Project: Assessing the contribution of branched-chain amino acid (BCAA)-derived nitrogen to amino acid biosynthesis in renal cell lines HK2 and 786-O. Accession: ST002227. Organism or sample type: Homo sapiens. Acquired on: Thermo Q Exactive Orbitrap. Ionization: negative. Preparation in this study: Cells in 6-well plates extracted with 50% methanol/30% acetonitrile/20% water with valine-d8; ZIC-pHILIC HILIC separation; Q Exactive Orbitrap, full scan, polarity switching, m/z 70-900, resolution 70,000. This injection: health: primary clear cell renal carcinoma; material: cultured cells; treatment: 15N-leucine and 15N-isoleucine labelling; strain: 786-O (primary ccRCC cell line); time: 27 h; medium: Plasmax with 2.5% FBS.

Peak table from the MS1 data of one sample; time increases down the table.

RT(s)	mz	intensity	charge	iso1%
9	129.092	5.9e5	-	-
13	125.900	1.8e5	-	-
15	85.029	2.5e5	-	-
17	141.923	1.2e5	-	-
19	103.999	4.2e5	-	-
19	85.029	2.9e5	-	-
19	219.140	5.1e4	-	-
20	94.993	5.8e4	-	-
22	154.942	6.7e4	-	-
22	219.206	5.1e4	-	-
23	76.970	1.6e5	-	-
24	105.936	7.0e5	-	-
24	103.999	4.2e5	-	-
28	125.900	2.0e5	-	-
32	94.993	6.1e4	-	-
33	98.024	2.0e5	-	-
35	216.830	1.0e5	-	-
36	125.900	1.8e5	-	-
37	115.040	1.8e5	-	-
41	103.999	4.0e5	-	-
42	96.977	1.8e5	-	-
44	129.092	5.8e5	-	-
46	103.999	4.2e5	-	-
46	80.917	1.3e5	-	-
47	146.965	8.1e5	-	-
47	138.019	5.0e5	-	-
49	129.092	5.4e5	-	-
49	116.928	5.1e5	-	-
49	76.970	1.6e5	-	-
49	222.764	8.7e4	-	-
50	203.834	2.2e5	-	-
50	258.782	5.9e4	-	-
50	294.764	4.8e4	-	-
51	96.977	1.8e5	-	-
51	233.924	8.3e4	-	-
53	125.900	2.3e5	-	-
54	156.943	1.0e5	-	-
58	116.928	4.9e5	-	-
58	194.868	3.4e5	-	-
59	219.207	5.6e4	-	-
